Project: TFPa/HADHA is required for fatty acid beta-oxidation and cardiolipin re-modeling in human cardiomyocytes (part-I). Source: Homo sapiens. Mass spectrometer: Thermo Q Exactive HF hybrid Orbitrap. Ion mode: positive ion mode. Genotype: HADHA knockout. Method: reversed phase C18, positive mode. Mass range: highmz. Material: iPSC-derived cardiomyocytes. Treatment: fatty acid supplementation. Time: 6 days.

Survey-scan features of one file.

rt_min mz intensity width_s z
8.86 1580.3558 4.2e4 4 -
8.86 1998.2270 3.8e4 2 -
8.87 1499.4170 1.0e5 5 1
8.87 1642.8660 7.0e4 3 -
8.87 1564.3835 6.4e4 2 -
8.88 1568.8660 1.1e5 4 -
8.88 1461.9121 1.0e5 7 -
8.88 1481.9379 3.9e5 4 -
8.88 1496.0400 3.4e5 3 1
8.88 1473.0607 2.4e5 3 1
8.88 1491.4289 2.3e5 10 -
8.88 1510.4105 1.3e5 6 -
8.88 1450.2531 1.2e5 4 -
8.88 1425.0644 7.3e4 5 -
8.88 1499.8974 6.5e4 5 2
8.89 1537.0824 3.8e5 5 1
8.89 1513.4182 3.4e5 6 -
8.89 1467.2157 3.2e5 3 1
8.89 1450.1859 3.2e5 3 1
8.89 1551.0974 3.0e5 4 1
8.89 1518.0251 2.9e5 8 1
8.89 1472.1716 2.4e5 4 1
8.89 1501.9133 2.0e5 6 -
8.89 1553.8939 1.4e5 2 -
8.89 1469.1120 1.4e5 2 -
8.89 1431.9667 1.1e5 3 1
8.89 1465.9962 9.6e4 12 -
8.89 1570.8741 8.6e4 4 -
8.89 1526.4038 7.5e4 2 -
8.89 1525.0814 7.1e4 3 -
8.89 1511.0629 7.1e4 7 -
8.89 1524.0747 6.9e4 3 3
8.89 1483.4491 2.0e5 6 1
8.89 1786.2196 1.2e5 3 1
8.89 1528.8899 8.4e4 2 -
8.90 1553.1052 1.0e5 6 -
8.90 1525.8811 1.0e5 6 -
8.91 1482.9459 2.1e5 7 -
8.91 1520.8947 1.7e5 5 -
8.91 1519.3981 7.3e4 2 -
8.91 1512.0691 7.1e4 7 -
8.91 1659.8490 7.0e4 3 -
8.91 1523.0682 6.7e4 3 -
8.91 1512.4087 6.5e4 2 -
8.91 1487.4265 5.2e4 2 -
8.92 1529.8874 4.2e4 2 -
8.92 1483.9533 1.7e5 6 1
8.92 1563.8861 9.0e4 5 1
8.92 1502.9216 3.7e5 7 -
8.92 1514.4213 2.2e5 3 -
8.92 1521.4009 1.6e5 6 1
8.92 1514.9303 1.4e5 8 -
8.92 1583.9087 1.2e5 4 -
8.92 1577.3956 1.2e5 3 -
8.92 1471.7433 1.1e5 1 -
8.92 1567.8681 1.1e5 5 -
8.92 1471.7850 8.4e4 1 -
8.92 1579.3647 8.3e4 1 -
8.92 1562.3762 8.0e4 3 2
8.92 1543.8970 7.8e4 3 -
8.92 1511.4117 7.6e4 7 2
8.92 1523.9034 7.0e4 2 1
8.92 1585.3831 6.3e4 1 -
8.92 1552.3874 6.1e4 5 2
8.92 1508.9175 5.5e4 2 2
8.92 1606.3737 5.1e4 7 -
8.92 1478.9173 5.1e4 2 -
8.93 1542.3956 1.4e5 7 1
8.93 1571.3742 9.9e4 5 -
8.93 1550.3886 8.8e4 5 2
8.93 1521.8954 8.7e4 4 2
8.93 1632.3462 6.1e4 4 -
8.93 1527.8990 6.0e4 2 -
8.94 1606.8695 5.2e4 4 1
8.94 1609.8403 4.5e4 5 -
8.94 1544.9004 2.3e5 5 2
8.94 1451.0775 1.7e5 1 1
8.94 1450.1414 1.7e5 2 -
8.94 1467.2170 1.6e5 1 -
8.94 1467.1022 1.5e5 1 -
8.94 1468.1727 1.5e5 3 -
8.94 1472.1250 1.3e5 1 -
8.94 1451.1923 1.3e5 2 -
8.94 1594.8795 8.4e4 12 1
8.94 1428.9855 8.1e4 10 1
8.94 1450.0775 7.7e4 1 -
8.94 1411.9630 7.0e4 6 1
8.94 1649.8222 5.5e4 2 -
8.94 1544.4014 5.3e4 3 -
8.94 1578.3795 5.1e4 1 2
8.94 1675.3283 5.1e4 5 2
8.94 1539.8958 4.7e4 1 -
8.94 1613.3639 4.7e4 4 -
8.95 1509.9097 4.2e5 7 -
8.95 1513.9197 3.5e5 7 -
8.95 1502.4260 3.2e5 7 -
8.95 1574.3843 2.6e5 5 1
8.95 1631.8407 2.5e5 4 1
8.95 1634.8433 2.0e5 5 1
8.95 1568.8715 1.4e5 4 1
8.95 1691.7982 1.4e5 5 1
8.95 1588.8877 1.4e5 8 -
8.95 1589.8652 1.3e5 4 1
8.95 1614.8866 1.3e5 7 1
8.95 1617.3711 1.2e5 7 2
8.95 1553.8971 1.2e5 2 1
8.95 1633.3412 1.1e5 2 2
8.95 1472.0495 1.1e5 2 1
8.95 1584.9082 1.1e5 10 1
8.95 1601.3527 1.1e5 2 -
8.95 1572.3764 1.1e5 3 2
8.95 1554.3999 1.1e5 5 2
8.95 1636.8650 1.1e5 5 1
8.95 1689.7982 1.1e5 7 -
8.95 1610.8512 1.0e5 2 1
8.95 1551.8833 9.7e4 3 -
8.95 1579.8822 9.5e4 2 1
8.95 1525.4154 8.9e4 3 -
8.95 1641.8661 8.9e4 4 1
8.95 1433.9467 8.6e4 4 1
8.95 1602.8779 8.4e4 4 2
8.95 1625.8303 8.3e4 1 1
8.95 1646.8532 8.2e4 5 -
8.95 1565.9013 8.0e4 5 1
8.95 1584.3803 7.3e4 4 -
8.95 1533.3972 7.2e4 3 -
8.95 1534.9062 7.1e4 5 -
8.95 1525.9019 7.1e4 4 1
8.95 1560.8630 7.0e4 3 2
8.95 1662.8296 6.9e4 3 1
8.95 1469.2221 6.6e4 2 -
8.95 1564.3899 6.5e4 6 -
8.95 1566.3972 6.4e4 4 2
8.95 1560.3923 6.0e4 1 -
8.95 1643.3414 5.9e4 3 -
8.95 1677.8220 5.9e4 3 -
8.95 1635.3509 5.9e4 2 2
8.95 1522.8879 5.8e4 1 -
8.95 1467.2802 5.7e4 2 -
8.95 1750.7548 5.6e4 1 1
8.95 1451.2517 5.3e4 1 -
8.95 1597.3776 5.2e4 4 -
8.95 1474.1769 5.2e4 2 -
8.95 1705.8097 5.1e4 5 -
8.95 1497.4399 5.1e4 4 -
8.95 1702.8177 4.9e4 4 -
8.95 1608.3518 4.8e4 1 2
8.95 1537.9048 4.8e4 1 -
8.95 1733.7879 4.7e4 1 -
8.95 1638.3480 4.5e4 5 2
8.95 1549.3755 4.5e4 2 -
8.95 1747.7585 4.5e4 5 1
8.95 1661.3313 4.4e4 5 1
8.95 1591.3547 4.2e4 2 2
8.95 1621.3506 3.6e4 5 2
8.95 1656.8440 7.0e4 6 -
8.95 1580.3642 5.8e4 1 2
8.95 1671.8137 4.9e4 5 1
8.95 1556.9010 5.5e4 6 -
8.95 1611.3542 4.6e4 1 2
8.95 1630.3426 4.4e4 2 2
8.96 1690.8013 9.6e4 7 -
8.96 1645.3467 6.0e4 4 -
8.96 1618.3725 5.8e4 3 -
8.96 1548.8727 4.9e4 5 -
8.97 1613.8802 8.8e4 7 -
8.97 1716.8162 8.2e4 9 -
8.97 1593.8737 7.8e4 7 -
8.97 1555.4045 7.3e4 6 2
8.97 1534.4060 5.8e4 7 -
8.97 1700.8247 4.9e4 6 -
8.97 1622.8438 4.5e4 2 1
8.97 1602.3674 4.4e4 4 -
8.97 1650.8399 3.9e4 2 -
8.97 1518.4419 3.7e5 5 2
8.97 1507.4507 3.5e5 5 1
8.97 1558.9159 1.9e5 6 1
8.97 1588.3939 1.5e5 5 -
8.97 1559.4158 1.4e5 7 1
8.97 1661.8619 9.7e4 7 -
8.97 1674.8254 6.1e4 6 -
8.97 1629.8757 5.9e4 5 -
8.97 1523.4117 5.6e4 4 -
8.97 1634.3432 5.6e4 5 -
8.97 1652.8203 5.1e4 4 1
8.97 1614.3638 5.0e4 4 1
8.97 1703.8245 4.5e4 5 -
8.97 1619.8626 4.3e4 6 -
8.97 1648.3526 4.1e4 6 -
8.97 1580.3848 3.9e4 1 -
8.97 1598.3815 3.9e4 1 2
8.98 1529.9370 3.0e5 5 -
8.98 1616.8739 1.1e5 6 -
8.98 1612.8560 5.9e4 7 -
8.98 1565.4002 5.2e4 10 -
8.98 1568.4060 3.8e4 5 1
8.98 1479.0057 3.1e5 5 1
8.98 1527.4264 7.6e4 3 1
8.98 1536.9297 7.4e4 5 -
8.98 1646.3492 7.3e4 6 -
